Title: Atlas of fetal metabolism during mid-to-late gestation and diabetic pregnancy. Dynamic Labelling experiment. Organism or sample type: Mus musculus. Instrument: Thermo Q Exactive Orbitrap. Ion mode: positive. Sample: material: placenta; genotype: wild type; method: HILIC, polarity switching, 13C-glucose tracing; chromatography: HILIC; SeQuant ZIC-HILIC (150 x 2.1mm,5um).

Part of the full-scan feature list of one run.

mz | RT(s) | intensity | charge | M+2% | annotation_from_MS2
79.022 | 11 | 9.3e5 | - | - |
79.022 | 44 | 8.7e5 | - | - |
171.113 | 60 | 5.5e5 | - | - | C8H15N2O2+
114.091 | 60 | 1.9e5 | - | - |
504.323 | 97 | 8.8e5 | - | - |
654.330 | 100 | 2.8e6 | - | - |
637.304 | 100 | 1.3e6 | - | - |
836.541 | 100 | 2.3e5 | - | - |
219.174 | 100 | 1.9e5 | - | - |
485.289 | 103 | 5.5e5 | - | - |
663.452 | 103 | 5.0e5 | - | - |
83.084 | 103 | 4.1e5 | - | - |
830.567 | 103 | 3.9e5 | 1 | - |
854.567 | 103 | 3.3e5 | - | - |
149.023 | 103 | 3.0e5 | - | - |
768.552 | 103 | 2.6e5 | 1 | - |
792.552 | 103 | 1.6e5 | - | - |
282.279 | 106 | 8.5e8 | 1 | 2 |
563.550 | 106 | 1.5e8 | 1 | 9 |
280.263 | 106 | 1.5e8 | 1 | 4 |
284.294 | 106 | 3.4e7 | 1 | 2 |
561.534 | 106 | 3.2e7 | 1 | - |
265.252 | 106 | 2.4e7 | 1 | 2 | C18H33O+
263.237 | 106 | 2.3e7 | 1 | - | C18H31O+
247.242 | 106 | 8.3e6 | 1 | - | C18H31+
782.568 | 106 | 6.3e6 | 1 | 29 |
296.258 | 106 | 6.1e6 | 1 | - | C18H34NO2+
245.226 | 106 | 5.9e6 | 1 | - |
298.273 | 106 | 5.0e6 | 1 | - |
310.310 | 106 | 4.0e6 | 1 | - |
198.185 | 106 | 2.6e6 | 1 | - |
559.519 | 106 | 2.4e6 | 1 | - |
184.169 | 106 | 2.3e6 | - | - |
212.201 | 106 | 2.0e6 | - | - |
806.567 | 106 | 1.9e6 | 1 | - |
226.216 | 106 | 1.9e6 | 1 | - |
170.154 | 106 | 1.8e6 | 1 | - |
156.138 | 106 | 1.7e6 | - | - |
109.101 | 106 | 1.7e6 | - | - |
70.569 | 106 | 1.7e6 | - | - |
142.122 | 106 | 1.7e6 | - | - |
591.581 | 106 | 1.6e6 | 1 | - |
118.065 | 106 | 1.4e6 | - | - |
808.583 | 106 | 1.3e6 | 1 | - |
240.232 | 106 | 1.3e6 | - | - |
732.552 | 106 | 1.3e6 | 1 | - |
149.132 | 106 | 1.2e6 | - | - |
135.117 | 106 | 1.2e6 | 1 | - |
114.091 | 106 | 1.2e6 | - | - |
312.325 | 106 | 1.2e6 | - | - |
163.148 | 106 | 9.2e5 | - | - |
128.107 | 106 | 8.5e5 | - | - |
71.085 | 106 | 7.6e5 | - | - |
224.201 | 106 | 7.5e5 | - | - |
210.185 | 106 | 7.3e5 | - | - |
165.164 | 106 | 6.8e5 | - | - |
123.117 | 106 | 6.8e5 | - | - |
279.231 | 106 | 6.7e5 | - | - |
121.101 | 106 | 6.4e5 | - | - |
107.086 | 106 | 6.1e5 | - | - |
177.164 | 106 | 5.7e5 | - | - |
179.179 | 106 | 5.5e5 | - | - |
161.132 | 106 | 5.4e5 | - | - |
125.096 | 106 | 5.4e5 | - | - |
153.127 | 106 | 5.3e5 | - | - |
338.341 | 106 | 5.2e5 | - | - |
100.076 | 106 | 4.9e5 | - | - |
593.597 | 106 | 4.9e5 | 1 | - |
170.117 | 106 | 4.6e5 | - | - |
191.179 | 106 | 4.5e5 | - | - |
111.081 | 106 | 4.5e5 | - | - |
325.321 | 106 | 4.1e5 | - | - |
133.101 | 106 | 4.1e5 | - | - |
175.148 | 106 | 4.0e5 | - | - |
182.154 | 106 | 4.0e5 | - | - |
153.091 | 106 | 3.9e5 | - | - |
139.112 | 106 | 3.9e5 | - | - |
151.148 | 106 | 3.8e5 | - | - |
167.143 | 106 | 3.8e5 | - | - |
189.163 | 106 | 3.5e5 | - | - |
195.174 | 106 | 3.5e5 | - | - |
781.555 | 106 | 3.4e5 | - | - |
209.190 | 106 | 3.4e5 | - | - |
70.820 | 106 | 3.3e5 | - | - |
70.065 | 106 | 3.3e5 | - | - |
238.216 | 106 | 3.0e5 | - | - |
111.117 | 106 | 2.8e5 | - | - |
165.127 | 106 | 2.8e5 | - | - |
179.143 | 106 | 2.8e5 | - | - |
768.586 | 106 | 2.8e5 | - | - |
794.603 | 106 | 2.6e5 | - | - |
205.195 | 106 | 2.6e5 | - | - |
154.122 | 106 | 2.6e5 | - | - |
188.128 | 106 | 2.6e5 | - | - |
135.080 | 106 | 2.5e5 | - | - |
304.261 | 106 | 2.3e5 | - | - |
168.138 | 106 | 2.3e5 | - | - |
281.247 | 106 | 2.1e5 | - | - |
748.526 | 106 | 2.1e5 | - | - |
81.070 | 106 | 2.0e5 | - | - |
85.101 | 106 | 2.0e5 | - | - |
387.192 | 106 | 2.0e5 | - | - |
796.583 | 106 | 1.8e5 | - | - |
207.174 | 106 | 1.7e5 | - | - |
299.305 | 106 | 1.6e5 | - | - |
91.236 | 106 | 1.5e5 | - | - |
256.263 | 108 | 4.6e7 | 1 | 1 |
537.534 | 108 | 1.6e7 | 1 | 6 | C34H69N2O2+
278.248 | 108 | 8.5e6 | 1 | 12 |
228.232 | 108 | 3.8e6 | 1 | - | C14H29NO [M+H]+
387.179 | 108 | 3.5e6 | 1 | - |
758.568 | 108 | 3.0e6 | 1 | - | PC 34:2, C42H80NO8P [M+H]+
810.599 | 108 | 2.7e6 | 1 | 22 | PC 38:4, C46H84NO8P [M+H]+
760.583 | 108 | 2.4e6 | 1 | 14 |
294.242 | 108 | 1.9e6 | 1 | - |
786.599 | 108 | 1.8e6 | 1 | 30 |
535.519 | 108 | 1.4e6 | 1 | - |
734.568 | 108 | 1.4e6 | 1 | - |
509.504 | 108 | 1.2e6 | - | - |
261.221 | 108 | 1.1e6 | 1 | - |
297.290 | 108 | 1.0e6 | - | - |
320.255 | 108 | 8.6e5 | - | - |
404.206 | 108 | 8.3e5 | - | - |
243.183 | 108 | 6.4e5 | - | - |
834.598 | 108 | 6.1e5 | 1 | - |
511.519 | 108 | 5.8e5 | - | - |
276.232 | 108 | 5.6e5 | - | - |
72.044 | 108 | 5.5e5 | - | - |
196.170 | 108 | 5.2e5 | - | - |
254.248 | 108 | 4.7e5 | - | - |
318.240 | 108 | 4.5e5 | - | - |
292.226 | 108 | 4.3e5 | - | - |
756.552 | 108 | 4.3e5 | 1 | - |
780.551 | 108 | 4.2e5 | - | - |
137.132 | 108 | 3.9e5 | - | - |
766.573 | 108 | 3.2e5 | 1 | - |
119.086 | 108 | 3.0e5 | - | - |
277.216 | 108 | 3.0e5 | - | - |
81.069 | 108 | 2.9e5 | - | - |
147.117 | 108 | 2.9e5 | - | - |
832.582 | 108 | 2.7e5 | 1 | - |
193.159 | 108 | 2.6e5 | - | - |
151.112 | 108 | 2.5e5 | - | - |
312.252 | 108 | 2.4e5 | - | - |
137.096 | 108 | 2.3e5 | - | - |
86.951 | 108 | 2.2e5 | - | - |
282.235 | 108 | 2.0e5 | - | - |
97.100 | 108 | 2.0e5 | - | - |
792.588 | 108 | 2.0e5 | - | - |
706.537 | 108 | 1.9e5 | - | - |
87.063 | 108 | 1.5e5 | - | - |
210.149 | 108 | 1.5e5 | - | - |
520.509 | 108 | 1.4e5 | - | - |
86.059 | 108 | 1.3e5 | - | - |
703.574 | 111 | 3.5e6 | 1 | - |
200.201 | 111 | 2.6e6 | - | - |
701.558 | 111 | 1.1e6 | 1 | - |
288.289 | 111 | 7.0e5 | - | - |
283.117 | 111 | 5.5e5 | - | - |
401.159 | 111 | 3.0e5 | - | - |
310.237 | 111 | 2.3e5 | - | - |
78.174 | 111 | 1.6e5 | - | - |
730.535 | 111 | 1.6e5 | - | - |
228.196 | 111 | 1.3e5 | - | - |
524.370 | 114 | 1.4e7 | 1 | 6 | LPC 18:0, C26H54NO7P [M+H]+
112.112 | 114 | 7.0e6 | - | - | C7H14N+
400.342 | 114 | 2.1e6 | 1 | - |
79.022 | 114 | 1.1e6 | - | - |
426.357 | 114 | 9.7e5 | - | - |
428.373 | 114 | 8.5e5 | 1 | - |
568.339 | 114 | 5.5e5 | - | - |
482.323 | 114 | 4.5e5 | - | - |
424.341 | 114 | 4.1e5 | - | - |
454.292 | 114 | 3.6e5 | - | - |
107.071 | 114 | 3.6e5 | - | - |
438.297 | 114 | 3.1e5 | - | - |
184.073 | 114 | 2.0e5 | - | - |
212.164 | 114 | 1.7e5 | - | - |
181.122 | 114 | 1.6e5 | - | - |
123.081 | 114 | 1.5e5 | - | - |
496.339 | 117 | 2.9e7 | 1 | 5 | LPC 16:0, C24H50NO7P [M+H]+
544.339 | 117 | 2.5e6 | 1 | - |
522.355 | 117 | 2.3e6 | 1 | - |
520.339 | 117 | 2.3e6 | - | - |
172.133 | 117 | 1.8e6 | 1 | - | C9H18NO2+
363.216 | 117 | 9.4e5 | - | - |
372.310 | 117 | 8.7e5 | - | - |
155.107 | 117 | 8.6e5 | - | - |
518.321 | 117 | 5.7e5 | - | - |
494.324 | 117 | 5.0e5 | - | - |
480.344 | 117 | 4.3e5 | - | - |
345.205 | 117 | 4.1e5 | - | - |
482.360 | 117 | 3.9e5 | - | - |
546.353 | 117 | 3.4e5 | - | - |
444.368 | 117 | 2.0e5 | - | - |
180.102 | 117 | 1.6e5 | - | - |
370.295 | 120 | 7.7e5 | - | - |
347.221 | 120 | 6.8e5 | - | - |
416.336 | 120 | 4.2e5 | - | - |
245.186 | 120 | 3.8e5 | - | - |
300.289 | 120 | 3.0e5 | - | - |
135.102 | 120 | 1.9e5 | - | - |
166.086 | 120 | 1.4e5 | - | - | C9H12NO2+
231.170 | 124 | 2.9e5 | - | - |
171.113 | 127 | 1.1e6 | 1 | - | C8H15N2O2+
192.159 | 127 | 1.1e6 | 1 | - |
184.133 | 127 | 9.7e5 | - | - |
217.154 | 127 | 4.2e5 | - | - |
203.139 | 127 | 4.0e5 | 1 | - |
239.139 | 127 | 3.2e5 | - | - |
120.081 | 127 | 2.9e5 | - | - |
158.117 | 127 | 2.2e5 | - | - |
195.123 | 127 | 1.9e5 | - | - |
315.133 | 127 | 1.9e5 | - | - |
229.154 | 127 | 1.7e5 | - | - |
132.102 | 127 | 1.6e5 | - | - |
86.097 | 127 | 1.4e5 | - | - |
237.123 | 127 | 1.2e5 | - | - |
212.095 | 130 | 1.3e7 | 1 | 4 | C7H18NO4S+
114.091 | 130 | 1.5e6 | 1 | - |
234.077 | 133 | 1.0e6 | 1 | 4 |
104.071 | 133 | 3.1e5 | - | - | C4H10NO2+
260.185 | 133 | 2.2e5 | - | - |
250.051 | 133 | 2.1e5 | - | - |
194.084 | 133 | 1.7e5 | - | - |
304.211 | 133 | 1.7e5 | 1 | - |
193.095 | 133 | 1.3e5 | - | - |
144.065 | 133 | 1.2e5 | - | - |
181.026 | 137 | 4.2e5 | - | - |
170.117 | 137 | 1.3e5 | - | - |
79.022 | 143 | 9.3e5 | - | - |
298.096 | 150 | 1.2e6 | 1 | 4 | 5'-methylthioadenosine, C11H15N5O3S [M+H]+
113.116 | 150 | 4.7e5 | - | - |
136.062 | 150 | 1.3e5 | - | - |
153.066 | 159 | 7.7e5 | - | - | C7H8N2O2 [M+H]+
144.982 | 159 | 2.1e5 | - | - |
123.059 | 159 | 1.3e5 | - | - |
123.055 | 163 | 2.4e7 | 1 | - |
124.059 | 163 | 1.8e6 | 1 | - |
113.116 | 163 | 5.1e5 | - | - |
154.050 | 163 | 2.8e5 | 1 | - |
136.039 | 163 | 2.3e5 | 1 | - |
153.066 | 169 | 2.3e6 | 1 | - | C7H8N2O2 [M+H]+
148.042 | 169 | 1.2e5 | 1 | 9 |
202.180 | 172 | 1.9e5 | 1 | - | 4-Hydroxy-1-(2-hydroxyethyl)-2,2,6,6-tetramethylpiperidine, C11H23NO2 [M+H]+
171.113 | 179 | 6.5e5 | - | - | C8H15N2O2+
246.169 | 179 | 4.8e5 | 1 | - |
233.149 | 179 | 1.7e5 | 1 | - |
142.086 | 186 | 1.5e5 | 1 | - | C7H12NO2+
240.101 | 192 | 1.5e5 | 1 | - |
232.154 | 195 | 8.5e5 | 1 | 10 | C11H22NO4+
151.061 | 195 | 1.5e5 | 1 | - |
219.134 | 195 | 1.4e5 | 1 | - |
118.086 | 202 | 3.0e5 | - | - | C5H12NO2+
268.103 | 208 | 9.1e5 | 1 | 2 | C10H14N5O4+
276.180 | 208 | 6.3e5 | 1 | 2 | CAR 6:0;O, C13H25NO5 [M+H]+
134.027 | 211 | 7.6e5 | 1 | - |
191.048 | 211 | 4.4e5 | 1 | 4 | C6H11N2O3S+
88.022 | 211 | 1.8e5 | 1 | 3 |
242.099 | 214 | 3.3e5 | 1 | - |
220.118 | 218 | 2.6e6 | 1 | 1 | pantothenic acid, C9H17NO5 [M+H]+
136.062 | 224 | 6.7e5 | 1 | 1 |
120.081 | 231 | 7.1e5 | - | - |
114.066 | 234 | 3.5e6 | 1 | - |
220.145 | 234 | 1.7e5 | 1 | - |
218.138 | 237 | 2.1e6 | - | - |
79.022 | 237 | 8.7e5 | - | - |
219.142 | 237 | 6.2e5 | - | - |
166.072 | 237 | 4.3e5 | 1 | - |
114.055 | 237 | 3.3e5 | - | - |
158.117 | 240 | 1.5e7 | 1 | - |
318.190 | 240 | 2.5e5 | 1 | - | C15H28NO6+
120.081 | 243 | 1.0e7 | 1 | - | C8H10N+
166.086 | 243 | 8.7e6 | 1 | - | C9H12NO2+
141.066 | 243 | 5.3e5 | 1 | - | C6H9N2O2+
113.116 | 243 | 4.6e5 | - | - |
149.060 | 243 | 1.9e5 | 1 | - |
118.065 | 243 | 1.8e5 | 1 | 28 |
226.082 | 243 | 1.6e5 | - | - |
241.154 | 243 | 1.5e5 | 1 | - |
132.065 | 243 | 1.2e5 | 1 | 9 | C5H10NO3+
171.113 | 246 | 7.4e5 | - | - | C8H15N2O2+
103.055 | 246 | 5.2e5 | 1 | - |
276.195 | 246 | 1.9e5 | 1 | - | C17H26NO2+
255.090 | 249 | 1.8e5 | - | - |
88.076 | 249 | 1.6e5 | - | - |
200.128 | 256 | 1.7e5 | 1 | - |
137.046 | 259 | 2.0e7 | 1 | - |
112.051 | 259 | 5.8e5 | 1 | - |
104.071 | 259 | 3.2e5 | 1 | - |
178.086 | 259 | 3.1e5 | 1 | - |
159.027 | 262 | 1.1e6 | 1 | - |
79.022 | 262 | 1.0e6 | 1 | - |
144.102 | 266 | 4.2e7 | 1 | - |
262.164 | 266 | 2.5e6 | 1 | 1 | CAR 5:0;O, C12H23NO5 [M+H]+
204.044 | 266 | 4.7e5 | - | - |
228.097 | 266 | 1.6e5 | 1 | - |
268.140 | 266 | 1.5e5 | - | - |
145.099 | 266 | 1.5e5 | - | - |
144.106 | 269 | 2.2e5 | - | - |
132.102 | 272 | 7.7e6 | 1 | - |
86.097 | 272 | 3.3e6 | 1 | - |
209.092 | 272 | 5.6e5 | - | - | Kynurenine, C10H12N2O3 [M+H]+
192.065 | 272 | 3.0e5 | - | - |
231.074 | 272 | 1.5e5 | - | - |
204.131 | 275 | 4.4e5 | - | - |
319.139 | 275 | 2.8e5 | 1 | - |
205.121 | 275 | 2.8e5 | - | - |
198.087 | 275 | 1.7e5 | - | - |
204.123 | 279 | 7.9e7 | 1 | 20 | C9H18NO4+
162.076 | 279 | 5.2e6 | 1 | - | Glutamic acid gamma methyl ester, C6H11NO4 [M+H]+
130.050 | 279 | 1.3e6 | - | - |
116.071 | 279 | 1.0e6 | - | - |
145.049 | 279 | 9.8e5 | 1 | - |
186.112 | 279 | 5.2e5 | - | - | C9H16NO3+
85.029 | 279 | 2.4e5 | - | - |
84.045 | 279 | 2.2e5 | - | - |
130.086 | 279 | 1.9e5 | - | - |
118.081 | 282 | 2.8e6 | - | - |
321.201 | 285 | 1.5e6 | - | - | C14H29N2O6+
118.099 | 285 | 6.7e5 | - | - |
118.096 | 285 | 5.0e5 | - | - |
118.074 | 285 | 3.3e5 | - | - |
303.190 | 285 | 2.0e5 | - | - |
118.066 | 285 | 1.9e5 | - | - |
118.090 | 288 | 4.3e6 | 1 | 73 |
118.093 | 288 | 1.1e6 | - | - |
118.086 | 291 | 7.4e8 | 1 | - |
235.165 | 291 | 4.9e7 | 1 | 1 |
119.090 | 291 | 4.1e7 | 1 | 1 |
257.147 | 291 | 1.4e6 | 1 | - | C10H22N2NaO4+
352.243 | 291 | 6.2e5 | - | - |
140.068 | 291 | 4.5e5 | - | - |
236.162 | 291 | 3.3e5 | - | - |
491.304 | 291 | 2.0e5 | - | - |
118.082 | 295 | 4.8e6 | 1 | 2 |
118.083 | 295 | 3.8e6 | 1 | 3 |
118.092 | 295 | 2.0e6 | 1 | 6 |
118.081 | 295 | 1.5e6 | 1 | 8 |
79.022 | 295 | 1.1e6 | - | - |
137.046 | 298 | 5.1e6 | 1 | - |
133.032 | 298 | 1.3e6 | - | - | C5H9O2S+
104.053 | 298 | 5.1e5 | - | - |
218.138 | 298 | 1.7e5 | - | - |
248.149 | 301 | 4.3e6 | 1 | 5 | CAR 4:0;O, C11H21NO5 [M+H]+
150.058 | 301 | 2.2e6 | 1 | - | Methionine, C5H11NO2S [M+H]+
291.069 | 301 | 7.4e5 | - | - |
269.088 | 301 | 4.7e5 | - | - |
307.043 | 301 | 1.7e5 | - | - |
188.070 | 304 | 3.8e6 | 1 | - |
205.097 | 304 | 1.8e6 | 1 | - | C11H13N2O2+
146.060 | 304 | 2.0e5 | - | - |
176.128 | 304 | 1.9e5 | - | - |
138.055 | 308 | 6.3e6 | 1 | 1 |
171.113 | 308 | 7.6e5 | - | - | C8H15N2O2+
276.195 | 308 | 1.8e5 | - | - |
186.112 | 308 | 1.6e5 | - | - |
79.022 | 311 | 1.0e6 | - | - |
162.112 | 311 | 2.4e5 | 1 | - | C7H16NO3+
139.050 | 314 | 6.4e5 | 1 | - |
166.086 | 314 | 2.2e5 | 1 | - |
112.051 | 318 | 1.6e6 | 1 | - |
244.092 | 318 | 2.7e5 | 1 | - |
218.113 | 318 | 2.5e5 | 1 | 5 |
157.061 | 318 | 1.7e5 | - | - |
217.068 | 318 | 1.4e5 | 1 | - |
193.118 | 321 | 3.9e6 | 1 | 1 | C7H17N2O4+
261.144 | 321 | 1.2e5 | - | - |
104.071 | 325 | 8.3e5 | 1 | - |
148.097 | 325 | 5.0e5 | 1 | - | C6H14NO3+
188.128 | 325 | 2.3e5 | 1 | - |
114.092 | 325 | 1.8e5 | - | - |
267.058 | 328 | 1.7e5 | 1 | - |
72.081 | 331 | 2.1e6 | 1 | - |
152.057 | 331 | 1.8e6 | 1 | - |
174.038 | 331 | 1.9e5 | 1 | - |
282.119 | 331 | 1.3e5 | 1 | - |
212.095 | 334 | 1.4e7 | 1 | 5 | C7H18NO4S+
118.086 | 334 | 1.1e7 | - | - |
72.081 | 334 | 2.4e6 | 1 | - |
170.092 | 334 | 1.6e6 | 1 | - |
130.086 | 334 | 1.2e6 | 1 | - | C6H12NO2+
127.050 | 334 | 8.5e5 | 1 | - | C5H7N2O2+
124.087 | 334 | 3.6e5 | 1 | - | C6H10N3+
203.139 | 334 | 2.7e5 | 1 | - |
194.084 | 334 | 1.6e5 | 1 | 4 |
176.128 | 338 | 4.5e5 | 1 | - | C8H18NO3+
166.072 | 338 | 2.9e5 | 1 | - | C6H8N5O+
240.109 | 338 | 2.4e5 | 1 | - |
234.133 | 338 | 1.5e5 | 1 | 6 |
192.123 | 341 | 1.6e5 | - | - |
70.066 | 347 | 1.4e6 | 1 | 3 |
116.071 | 351 | 6.2e7 | 1 | 2 |
117.074 | 351 | 4.4e6 | 1 | 5 |
160.097 | 351 | 2.4e6 | 1 | - |
79.022 | 351 | 1.0e6 | - | - |
284.098 | 351 | 4.7e5 | 1 | - |
306.080 | 351 | 4.6e5 | 1 | - |
322.054 | 351 | 1.4e5 | 1 | - |
327.158 | 351 | 1.2e5 | 1 | - |
